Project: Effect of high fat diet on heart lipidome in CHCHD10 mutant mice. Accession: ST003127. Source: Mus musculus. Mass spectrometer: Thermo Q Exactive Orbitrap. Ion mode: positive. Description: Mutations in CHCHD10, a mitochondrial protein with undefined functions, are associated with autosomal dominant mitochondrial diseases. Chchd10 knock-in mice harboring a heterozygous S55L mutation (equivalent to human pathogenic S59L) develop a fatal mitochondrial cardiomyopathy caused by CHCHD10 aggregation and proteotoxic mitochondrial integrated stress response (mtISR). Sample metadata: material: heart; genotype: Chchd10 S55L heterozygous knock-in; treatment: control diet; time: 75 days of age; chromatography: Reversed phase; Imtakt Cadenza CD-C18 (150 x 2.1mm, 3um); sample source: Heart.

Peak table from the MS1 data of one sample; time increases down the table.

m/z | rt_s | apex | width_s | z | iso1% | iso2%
729.561 | 1130 | 1.8e6 | 6 | - | - | -
725.528 | 1130 | 1.4e6 | 8 | - | - | -
550.628 | 1130 | 1.2e6 | 10 | - | - | -
767.540 | 1130 | 1.1e6 | 7 | - | - | -
577.520 | 1131 | 5.3e6 | 11 | 1 | 50 | -
513.537 | 1131 | 2.2e6 | 7 | - | - | -
806.509 | 1132 | 3.3e6 | 10 | 1 | 50 | -
855.657 | 1132 | 2.8e6 | 10 | 1 | 76 | -
806.603 | 1132 | 1.4e6 | 14 | - | - | -
834.640 | 1132 | 6.6e5 | 8 | - | - | -
383.330 | 1132 | 5.2e5 | 7 | - | - | -
869.671 | 1133 | 6.4e6 | 11 | 1 | 55 | 23
738.543 | 1134 | 5.8e6 | 11 | - | - | -
769.498 | 1134 | 5.1e6 | 9 | - | - | -
784.664 | 1134 | 1.9e6 | 9 | - | - | -
628.510 | 1134 | 1.5e6 | 8 | - | - | -
341.304 | 1134 | 7.8e5 | 13 | - | - | -
768.438 | 1137 | 2.3e6 | 7 | - | - | -
841.637 | 1137 | 2.0e6 | 15 | - | - | -
653.550 | 1137 | 1.8e6 | 9 | - | - | -
745.523 | 1137 | 7.3e5 | 11 | - | - | -
934.636 | 1138 | 1.4e6 | 13 | - | - | -
820.584 | 1138 | 9.1e5 | 10 | - | - | -
739.546 | 1139 | 3.2e6 | 13 | - | - | -
728.600 | 1139 | 2.3e6 | 8 | - | - | -
669.333 | 1139 | 1.4e6 | 5 | - | - | -
764.559 | 1140 | 2.7e6 | 9 | 1 | 57 | -
700.526 | 1140 | 1.3e6 | 14 | - | - | -
633.529 | 1140 | 5.0e5 | 9 | - | - | -
772.581 | 1141 | 4.9e6 | 13 | 1 | 68 | -
840.573 | 1143 | 1.2e6 | 9 | - | - | -
798.595 | 1143 | 5.1e5 | 7 | - | - | -
858.597 | 1144 | 4.1e6 | 15 | 1 | 51 | -
766.571 | 1144 | 1.9e6 | 15 | - | - | -
823.602 | 1144 | 5.9e5 | 5 | - | - | -
850.571 | 1145 | 2.2e6 | 8 | 1 | 68 | -
832.583 | 1145 | 1.7e6 | 9 | - | - | -
749.531 | 1145 | 4.8e5 | 6 | - | - | -
771.608 | 1146 | 5.8e6 | 22 | - | - | -
792.625 | 1146 | 4.5e6 | 9 | 1 | 52 | -
786.540 | 1146 | 2.5e6 | 21 | - | - | -
728.556 | 1146 | 8.2e5 | 10 | - | - | -
850.629 | 1147 | 6.2e6 | 18 | 1 | 59 | -
532.412 | 1147 | 8.2e5 | 6 | - | - | -
848.650 | 1147 | 7.3e5 | 7 | - | - | -
797.654 | 1148 | 5.8e6 | 10 | 1 | 49 | -
829.677 | 1148 | 2.3e6 | 9 | 1 | 40 | -
831.655 | 1148 | 1.5e6 | 9 | - | - | -
845.674 | 1149 | 4.4e6 | 10 | 1 | 55 | -
782.512 | 1149 | 2.5e6 | 14 | 1 | 53 | -
708.556 | 1149 | 1.8e6 | 7 | 1 | 67 | -
832.658 | 1151 | 1.3e6 | 10 | - | - | -
392.292 | 1151 | 8.4e5 | 5 | - | - | -
714.543 | 1152 | 1.2e6 | 11 | - | - | -
754.617 | 1152 | 7.1e5 | 9 | - | - | -
612.544 | 1152 | 3.9e5 | 8 | - | - | -
755.565 | 1153 | 2.5e6 | 10 | - | - | -
641.514 | 1153 | 1.9e6 | 9 | 1 | 38 | -
508.282 | 1153 | 1.6e6 | 6 | - | - | -
866.586 | 1153 | 5.8e5 | 18 | - | - | -
635.539 | 1154 | 4.0e6 | 10 | 1 | 41 | -
877.676 | 1154 | 2.6e6 | 9 | 1 | 55 | -
547.472 | 1154 | 1.9e6 | 10 | 1 | 36 | -
385.273 | 1154 | 1.4e6 | 8 | - | - | -
526.293 | 1154 | 1.2e6 | 8 | - | - | -
742.572 | 1154 | 9.5e5 | 13 | - | - | -
383.330 | 1154 | 4.5e5 | 10 | - | - | -
522.597 | 1155 | 2.8e6 | 11 | 1 | 40 | -
1004.796 | 1155 | 2.1e6 | 8 | 1 | 61 | -
727.548 | 1155 | 1.4e6 | 12 | - | - | -
868.603 | 1155 | 8.1e5 | 9 | - | - | -
793.618 | 1155 | 6.8e5 | 6 | - | - | -
389.305 | 1155 | 5.7e5 | 7 | - | - | -
814.512 | 1156 | 2.1e6 | 10 | 1 | 69 | -
774.629 | 1156 | 2.0e6 | 10 | 1 | 37 | -
768.583 | 1156 | 1.8e6 | 13 | - | - | -
842.587 | 1156 | 1.7e6 | 10 | 1 | 67 | -
852.637 | 1156 | 8.9e5 | 17 | - | - | -
784.619 | 1156 | 8.5e5 | 5 | - | - | -
531.548 | 1156 | 6.4e5 | 7 | - | - | -
749.532 | 1156 | 4.9e5 | 7 | - | - | -
774.544 | 1157 | 2.8e6 | 11 | 1 | 49 | -
591.498 | 1157 | 1.4e6 | 10 | - | - | -
574.491 | 1157 | 1.1e6 | 15 | - | - | -
848.651 | 1157 | 1.0e6 | 14 | - | - | -
663.496 | 1157 | 8.9e5 | 10 | - | - | -
798.599 | 1157 | 4.6e5 | 6 | - | - | -
684.555 | 1159 | 5.5e6 | 10 | 1 | 48 | 18
888.646 | 1159 | 2.9e6 | 9 | 1 | 56 | -
790.532 | 1159 | 1.6e6 | 10 | - | - | -
613.480 | 1159 | 1.5e6 | 8 | 1 | 51 | -
629.453 | 1159 | 1.0e6 | 13 | - | - | -
735.659 | 1159 | 6.3e5 | 9 | - | - | -
876.587 | 1160 | 2.2e6 | 7 | 1 | 47 | -
532.411 | 1160 | 1.2e6 | 17 | - | - | -
824.555 | 1160 | 8.5e5 | 7 | - | - | -
564.534 | 1161 | 5.6e6 | 9 | 1 | 45 | -
573.487 | 1161 | 2.9e6 | 14 | - | - | -
586.522 | 1161 | 1.8e6 | 10 | 1 | 36 | -
884.613 | 1161 | 1.0e6 | 5 | - | - | -
850.572 | 1162 | 9.9e5 | 8 | - | - | -
805.592 | 1162 | 8.7e5 | 5 | - | - | -
808.665 | 1162 | 6.9e5 | 16 | - | - | -
804.625 | 1163 | 3.0e6 | 10 | 1 | 27 | -
838.524 | 1163 | 1.5e6 | 6 | - | - | -
632.523 | 1163 | 1.2e6 | 7 | - | - | -
311.258 | 1163 | 1.2e6 | 12 | - | - | -
882.674 | 1163 | 1.1e6 | 12 | - | - | -
690.576 | 1163 | 3.5e5 | 10 | - | - | -
813.539 | 1164 | 1.5e6 | 10 | - | - | -
765.564 | 1164 | 1.5e6 | 6 | - | - | -
339.289 | 1164 | 6.5e5 | 12 | - | - | -
895.691 | 1166 | 2.3e6 | 10 | 1 | 68 | 34
881.675 | 1166 | 1.1e6 | 8 | - | - | -
808.621 | 1166 | 8.1e5 | 16 | - | - | -
832.522 | 1167 | 3.2e6 | 10 | 1 | 51 | 25
767.615 | 1167 | 1.0e6 | 10 | - | - | -
846.636 | 1167 | 8.1e5 | 9 | - | - | -
613.555 | 1167 | 3.3e5 | 6 | - | - | -
338.341 | 1168 | 4.9e5 | 6 | - | - | -
524.576 | 1169 | 4.4e6 | 12 | 1 | 41 | 13
629.550 | 1169 | 3.5e6 | 9 | 1 | 33 | -
708.556 | 1169 | 2.0e6 | 12 | - | - | -
876.644 | 1169 | 1.4e6 | 7 | 1 | 55 | -
808.521 | 1169 | 1.1e6 | 6 | 1 | 41 | -
550.628 | 1169 | 8.4e5 | 24 | - | - | -
946.770 | 1169 | 7.5e5 | 18 | - | - | -
633.580 | 1170 | 1.0e6 | 6 | - | - | -
742.612 | 1170 | 6.3e5 | 5 | - | - | -
526.431 | 1170 | 4.4e5 | 12 | - | - | -
531.407 | 1171 | 2.1e6 | 39 | - | - | -
720.552 | 1171 | 1.0e6 | 10 | 1 | 68 | -
605.549 | 1171 | 8.3e5 | 12 | - | - | -
920.751 | 1171 | 6.2e5 | 6 | - | - | -
337.273 | 1172 | 5.5e6 | 8 | 1 | 25 | -
655.469 | 1172 | 4.5e6 | 6 | 1 | 47 | -
708.511 | 1172 | 2.1e6 | 6 | - | - | -
960.769 | 1172 | 2.0e6 | 10 | 1 | 81 | -
848.271 | 1172 | 1.2e6 | 5 | 1 | 57 | -
701.407 | 1172 | 1.0e6 | 5 | - | - | -
723.509 | 1174 | 4.2e6 | 8 | - | - | -
611.540 | 1174 | 2.2e6 | 7 | 1 | 54 | -
801.561 | 1174 | 1.5e6 | 8 | - | - | -
722.528 | 1174 | 1.4e6 | 5 | - | - | -
561.525 | 1174 | 8.5e5 | 6 | - | - | -
736.544 | 1175 | 5.7e6 | 6 | 1 | 56 | -
1187.750 | 1175 | 5.6e6 | 10 | 1 | 84 | 29
1169.738 | 1175 | 3.4e6 | 8 | 1 | 40 | -
724.525 | 1175 | 2.0e6 | 13 | - | - | -
607.390 | 1175 | 1.6e6 | 9 | - | - | -
918.684 | 1175 | 1.6e6 | 5 | - | - | -
705.551 | 1175 | 1.5e6 | 5 | - | - | -
685.436 | 1176 | 1.1e6 | 7 | - | - | -
490.425 | 1178 | 3.2e6 | 10 | 1 | 50 | -
473.398 | 1179 | 3.2e6 | 14 | - | - | -
827.574 | 1180 | 3.8e6 | 25 | - | - | -
474.402 | 1180 | 2.1e6 | 10 | - | - | -
800.103 | 1182 | 2.8e6 | 8 | - | - | -
790.562 | 1183 | 4.2e6 | 15 | - | - | -
844.606 | 1183 | 3.6e6 | 10 | 1 | 61 | -
1193.917 | 1183 | 2.4e6 | 6 | - | - | -
826.572 | 1184 | 5.5e6 | 29 | - | - | -
890.662 | 1186 | 1.4e6 | 10 | - | - | -
610.184 | 1186 | 9.8e5 | 34 | - | - | -
655.564 | 1187 | 2.4e6 | 8 | - | - | -
755.578 | 1189 | 6.0e6 | 9 | 1 | 25 | -
822.635 | 1189 | 4.5e6 | 18 | 1 | 71 | -
721.593 | 1189 | 1.1e6 | 12 | - | - | -
625.518 | 1189 | 1.0e6 | 10 | - | - | -
828.574 | 1189 | 9.6e5 | 16 | - | - | -
611.184 | 1189 | 9.4e5 | 5 | - | - | -
783.624 | 1189 | 8.3e5 | 12 | - | - | -
818.562 | 1190 | 4.4e6 | 13 | 1 | 58 | -
943.720 | 1190 | 7.8e5 | 6 | - | - | -
781.590 | 1191 | 5.0e6 | 9 | - | - | -
790.579 | 1191 | 3.2e6 | 6 | 1 | 40 | -
734.604 | 1191 | 2.4e6 | 9 | 1 | 42 | -
641.514 | 1191 | 1.6e6 | 10 | 1 | 59 | -
313.273 | 1191 | 1.5e6 | 10 | - | - | -
629.549 | 1191 | 9.5e5 | 9 | - | - | -
745.592 | 1191 | 7.0e5 | 20 | - | - | -
870.616 | 1191 | 5.5e5 | 9 | - | - | -
834.541 | 1191 | 5.4e5 | 7 | - | - | -
833.650 | 1192 | 4.0e6 | 15 | 1 | 56 | 15
608.525 | 1192 | 1.7e6 | 16 | - | - | -
767.579 | 1192 | 1.1e6 | 16 | - | - | -
849.621 | 1192 | 7.5e5 | 7 | - | - | -
745.621 | 1192 | 7.0e5 | 19 | - | - | -
750.537 | 1193 | 3.1e6 | 9 | 1 | 42 | -
916.745 | 1193 | 2.6e6 | 8 | 1 | 39 | -
823.604 | 1193 | 2.4e6 | 24 | - | - | -
785.591 | 1193 | 1.6e6 | 31 | - | - | -
815.553 | 1193 | 1.4e6 | 9 | 1 | 70 | -
643.528 | 1193 | 1.0e6 | 15 | 1 | 52 | -
946.769 | 1193 | 9.1e5 | 10 | - | - | -
803.573 | 1193 | 5.8e5 | 5 | - | - | -
596.525 | 1193 | 5.5e5 | 9 | - | - | -
736.543 | 1193 | 5.4e5 | 7 | - | - | -
1074.062 | 1194 | 5.2e6 | 7 | 1 | 74 | 28
610.624 | 1194 | 3.7e6 | 8 | 1 | 41 | -
663.495 | 1194 | 3.4e6 | 10 | 1 | 47 | -
575.490 | 1194 | 2.8e6 | 8 | 1 | 29 | -
581.572 | 1194 | 2.1e6 | 9 | 1 | 45 | -
1096.044 | 1194 | 1.9e6 | 8 | 1 | 72 | -
282.279 | 1194 | 1.9e6 | 10 | 1 | 13 | -
679.469 | 1194 | 1.6e6 | 10 | - | - | -
595.588 | 1194 | 1.6e6 | 10 | 1 | 36 | -
771.635 | 1194 | 1.1e6 | 8 | - | - | -
552.535 | 1194 | 8.6e5 | 6 | - | - | -
692.641 | 1194 | 6.0e5 | 8 | - | - | -
719.541 | 1194 | 5.1e5 | 5 | - | - | -
559.517 | 1195 | 6.5e6 | 9 | 1 | 42 | 7
667.530 | 1195 | 1.9e6 | 9 | 1 | 46 | -
596.609 | 1195 | 1.4e6 | 10 | 1 | 44 | -
796.619 | 1195 | 1.4e6 | 14 | - | - | -
582.595 | 1195 | 1.3e6 | 9 | 1 | 47 | -
814.529 | 1195 | 1.0e6 | 13 | - | - | -
868.606 | 1195 | 7.5e5 | 13 | 1 | 70 | -
851.671 | 1195 | 7.4e5 | 7 | - | - | -
584.560 | 1195 | 6.8e5 | 10 | - | - | -
385.273 | 1195 | 6.7e5 | 5 | - | - | -
281.295 | 1195 | 6.0e5 | 7 | - | - | -
775.546 | 1195 | 5.7e5 | 17 | - | - | -
538.398 | 1195 | 4.9e5 | 5 | - | - | -
603.535 | 1195 | 4.0e5 | 22 | - | - | -
689.510 | 1197 | 5.5e6 | 9 | 1 | 51 | 16
852.646 | 1197 | 4.8e6 | 12 | 1 | 67 | 23
852.586 | 1197 | 3.1e6 | 10 | 1 | 55 | -
818.640 | 1197 | 2.4e6 | 19 | - | - | -
876.644 | 1197 | 1.5e6 | 8 | 1 | 52 | -
534.524 | 1197 | 1.1e6 | 9 | 1 | 42 | -
766.536 | 1197 | 9.9e5 | 14 | 1 | 57 | -
918.738 | 1197 | 7.9e5 | 47 | - | - | -
824.555 | 1197 | 5.2e5 | 10 | - | - | -
340.292 | 1197 | 4.5e5 | 9 | - | - | -
723.510 | 1197 | 4.5e5 | 15 | - | - | -
778.625 | 1197 | 4.5e5 | 5 | - | - | -
773.624 | 1197 | 3.8e5 | 6 | - | - | -
804.589 | 1198 | 3.9e6 | 8 | 1 | 47 | -
844.643 | 1198 | 3.5e6 | 12 | 1 | 74 | 46
705.485 | 1198 | 2.9e6 | 10 | 1 | 48 | -
775.604 | 1198 | 1.4e6 | 15 | - | - | -
735.572 | 1198 | 1.1e6 | 20 | 1 | 58 | -
798.538 | 1198 | 7.2e5 | 17 | - | - | -
832.582 | 1198 | 6.5e5 | 14 | 1 | 58 | -
837.683 | 1198 | 6.0e5 | 9 | - | - | -
872.686 | 1198 | 5.2e5 | 13 | 1 | 69 | -
685.436 | 1198 | 3.8e5 | 6 | - | - | -
474.402 | 1198 | 3.1e5 | 9 | - | - | -
665.510 | 1199 | 1.0e6 | 12 | 1 | 50 | -
895.573 | 1199 | 7.6e5 | 9 | - | - | -
861.617 | 1199 | 4.9e5 | 8 | - | - | -
922.595 | 1199 | 4.2e5 | 5 | - | - | -
789.521 | 1199 | 3.7e5 | 8 | - | - | -
724.526 | 1199 | 3.5e5 | 5 | - | - | -
808.583 | 1200 | 6.1e6 | 13 | 1 | 57 | -
622.540 | 1200 | 1.1e6 | 10 | 1 | 46 | -
704.594 | 1200 | 8.9e5 | 10 | 1 | 50 | -
830.564 | 1200 | 6.6e5 | 9 | - | - | -
822.537 | 1200 | 5.0e5 | 6 | - | - | -
768.584 | 1200 | 4.8e5 | 13 | - | - | -
947.772 | 1200 | 3.9e5 | 23 | - | - | -
627.496 | 1200 | 3.7e5 | 9 | - | - | -
866.586 | 1200 | 3.4e5 | 10 | - | - | -
816.525 | 1201 | 8.4e5 | 5 | - | - | -
819.645 | 1201 | 7.3e5 | 12 | - | - | -
1177.780 | 1201 | 5.7e5 | 8 | 1 | 73 | -
742.536 | 1202 | 1.9e6 | 9 | 1 | 36 | -
1155.800 | 1202 | 1.7e6 | 9 | 1 | 78 | 42
560.539 | 1202 | 5.8e5 | 10 | - | - | -
578.550 | 1202 | 5.4e5 | 9 | - | - | -
736.609 | 1202 | 4.3e5 | 12 | - | - | -
874.667 | 1204 | 3.9e6 | 9 | 1 | 61 | 18
731.576 | 1204 | 1.9e6 | 13 | 1 | 32 | -
710.569 | 1204 | 1.8e6 | 21 | 1 | 61 | -
540.534 | 1204 | 7.5e5 | 8 | 1 | 55 | -
728.601 | 1204 | 6.6e5 | 19 | 1 | 48 | -
919.741 | 1204 | 5.2e5 | 26 | - | - | -
1025.737 | 1204 | 4.8e5 | 8 | - | - | -
758.510 | 1204 | 3.5e5 | 7 | - | - | -
890.662 | 1205 | 1.7e6 | 9 | 1 | 52 | -
754.618 | 1205 | 1.2e6 | 16 | - | - | -
579.534 | 1205 | 6.0e5 | 9 | - | - | -
757.623 | 1205 | 5.1e5 | 15 | 1 | 47 | -
730.610 | 1205 | 4.7e5 | 15 | - | - | -
766.616 | 1205 | 3.4e5 | 14 | - | - | -
577.519 | 1205 | 2.9e5 | 14 | 1 | 48 | -
822.600 | 1206 | 3.3e6 | 12 | - | - | -
793.613 | 1206 | 1.5e6 | 13 | 1 | 74 | -
839.676 | 1206 | 3.5e5 | 12 | - | - | -
847.690 | 1207 | 1.8e6 | 8 | 1 | 48 | 18
806.567 | 1207 | 9.3e5 | 22 | - | - | -
747.643 | 1207 | 9.1e5 | 6 | - | - | -
731.607 | 1207 | 6.9e5 | 25 | - | - | -
1134.788 | 1207 | 6.6e5 | 7 | - | - | -
369.351 | 1207 | 6.0e5 | 12 | - | - | -
945.756 | 1207 | 5.7e5 | 27 | - | - | -
733.596 | 1207 | 5.6e5 | 10 | - | - | -
784.525 | 1208 | 4.2e6 | 10 | 1 | 47 | 20
798.593 | 1208 | 2.9e6 | 14 | 1 | 23 | -
755.621 | 1208 | 7.2e5 | 14 | - | - | -
700.608 | 1208 | 5.2e5 | 6 | - | - | -
655.566 | 1208 | 4.2e5 | 6 | - | - | -
818.564 | 1209 | 1.6e6 | 10 | - | - | -
670.562 | 1209 | 6.3e5 | 14 | 1 | 61 | -
932.703 | 1209 | 4.7e5 | 8 | - | - | -
661.950 | 1209 | 3.1e5 | 8 | - | - | -
853.678 | 1211 | 1.1e6 | 6 | 1 | 61 | -
337.273 | 1211 | 1.0e6 | 14 | - | - | -
878.661 | 1211 | 9.5e5 | 14 | 1 | 56 | -
726.623 | 1211 | 8.7e5 | 16 | - | - | -
944.755 | 1211 | 7.8e5 | 66 | - | - | -
694.562 | 1211 | 5.0e5 | 13 | 1 | 30 | -
648.556 | 1211 | 4.4e5 | 6 | - | - | -
383.330 | 1211 | 3.9e5 | 11 | - | - | -
737.058 | 1211 | 3.4e5 | 9 | - | - | -
806.509 | 1211 | 3.3e5 | 16 | - | - | -
849.617 | 1211 | 3.1e5 | 9 | - | - | -
424.414 | 1211 | 2.9e5 | 7 | - | - | -
766.576 | 1212 | 2.6e6 | 12 | 1 | 41 | -
707.501 | 1212 | 1.9e6 | 16 | 1 | 45 | -
716.558 | 1212 | 1.2e6 | 10 | 1 | 31 | -
791.538 | 1212 | 8.3e5 | 20 | - | - | -
614.554 | 1212 | 6.2e5 | 8 | 1 | 46 | -
551.551 | 1212 | 6.2e5 | 9 | 1 | 41 | -
886.628 | 1212 | 4.7e5 | 9 | - | - | -
872.717 | 1213 | 1.7e6 | 8 | 1 | 54 | -
783.633 | 1213 | 1.2e6 | 7 | 1 | 74 | -
579.438 | 1213 | 7.9e5 | 9 | 1 | 19 | -
700.568 | 1213 | 5.1e5 | 19 | - | - | -
895.575 | 1213 | 4.8e5 | 5 | - | - | -
1130.753 | 1213 | 4.1e5 | 8 | - | - | -
824.612 | 1214 | 5.3e6 | 9 | 1 | 48 | -
862.629 | 1214 | 3.7e6 | 11 | 1 | 54 | -
655.470 | 1214 | 3.0e6 | 8 | 1 | 42 | -
558.509 | 1214 | 1.9e6 | 9 | 1 | 45 | -
563.464 | 1214 | 1.8e6 | 9 | 1 | 39 | -
1108.771 | 1214 | 5.1e5 | 12 | 1 | 75 | -
878.603 | 1214 | 4.8e5 | 8 | - | - | -
827.662 | 1214 | 4.6e5 | 7 | - | - | -
889.649 | 1214 | 3.6e5 | 8 | - | - | -
663.497 | 1214 | 3.6e5 | 9 | - | - | -
702.604 | 1214 | 3.2e5 | 6 | - | - | -
1163.752 | 1214 | 3.1e5 | 13 | - | - | -
813.682 | 1215 | 5.9e6 | 13 | 1 | 45 | 14
681.485 | 1215 | 5.6e6 | 11 | 1 | 41 | 15
805.678 | 1215 | 3.4e6 | 11 | 1 | 57 | 12
617.514 | 1215 | 2.9e6 | 9 | 1 | 50 | 15
523.472 | 1215 | 1.6e6 | 9 | 1 | 42 | -
625.519 | 1215 | 1.1e6 | 8 | 1 | 40 | -
835.665 | 1215 | 5.6e5 | 6 | - | - | -
727.627 | 1215 | 4.3e5 | 12 | - | - | -
708.577 | 1215 | 4.2e5 | 12 | - | - | -
392.287 | 1215 | 3.4e5 | 32 | - | - | -
643.529 | 1216 | 4.9e6 | 11 | 1 | 57 | 11
756.634 | 1216 | 3.5e6 | 9 | 1 | 61 | 16
605.454 | 1216 | 3.4e6 | 11 | 1 | 47 | 13
822.640 | 1216 | 1.9e6 | 11 | 1 | 59 | -
285.242 | 1216 | 1.8e6 | 11 | 1 | 22 | 16
567.498 | 1216 | 1.4e6 | 8 | 1 | 38 | -
738.623 | 1216 | 1.3e6 | 9 | 1 | 46 | -
599.503 | 1216 | 9.8e5 | 14 | - | - | -
751.563 | 1216 | 8.2e5 | 39 | - | - | -
361.273 | 1216 | 7.0e5 | 9 | - | - | -
846.668 | 1216 | 4.9e5 | 15 | 1 | 86 | -
1189.765 | 1218 | 3.0e6 | 13 | 1 | 73 | 25
825.685 | 1218 | 3.0e6 | 11 | 1 | 56 | -
669.544 | 1218 | 1.8e6 | 16 | 1 | 46 | -
780.631 | 1218 | 1.3e6 | 29 | - | - | -
794.641 | 1218 | 1.1e6 | 15 | - | - | -
1171.754 | 1218 | 9.5e5 | 9 | 1 | 72 | -
808.666 | 1218 | 7.3e5 | 14 | 1 | 63 | -
387.289 | 1218 | 7.0e5 | 7 | - | - | -
888.644 | 1218 | 4.2e5 | 12 | - | - | -
576.571 | 1218 | 3.5e5 | 7 | - | - | -
1006.811 | 1218 | 3.5e5 | 7 | 1 | 40 | -
830.605 | 1219 | 5.7e6 | 9 | 1 | 55 | 17
852.587 | 1219 | 8.1e5 | 12 | 1 | 67 | 30
1155.972 | 1219 | 4.9e5 | 7 | 1 | 64 | -
563.551 | 1219 | 4.5e5 | 16 | 1 | 32 | -
696.576 | 1219 | 4.4e5 | 12 | - | - | -
880.612 | 1219 | 3.2e5 | 7 | - | - | -
651.533 | 1219 | 3.2e5 | 12 | - | - | -
311.258 | 1220 | 5.1e6 | 12 | 1 | 18 | -
691.526 | 1220 | 4.9e6 | 16 | 1 | 46 | 14
697.365 | 1220 | 1.6e6 | 11 | 1 | 35 | -
736.586 | 1220 | 8.1e5 | 15 | 1 | 71 | -
922.289 | 1220 | 7.2e5 | 9 | 1 | 64 | 84
756.589 | 1221 | 2.1e6 | 12 | 1 | 59 | 11
750.559 | 1221 | 1.4e6 | 62 | - | - | -
870.620 | 1221 | 3.0e5 | 9 | - | - | -
850.667 | 1222 | 6.2e6 | 12 | 1 | 52 | 15
371.315 | 1222 | 4.4e6 | 331 | - | - | -
782.647 | 1222 | 6.2e5 | 19 | - | - | -
753.641 | 1222 | 4.8e5 | 19 | - | - | -
631.566 | 1222 | 3.3e5 | 11 | - | - | -
916.678 | 1223 | 2.2e6 | 9 | 1 | 60 | 27
854.662 | 1223 | 1.1e6 | 14 | 1 | 55 | -
570.528 | 1223 | 5.9e5 | 7 | 1 | 36 | -
742.574 | 1223 | 4.9e5 | 11 | - | - | -
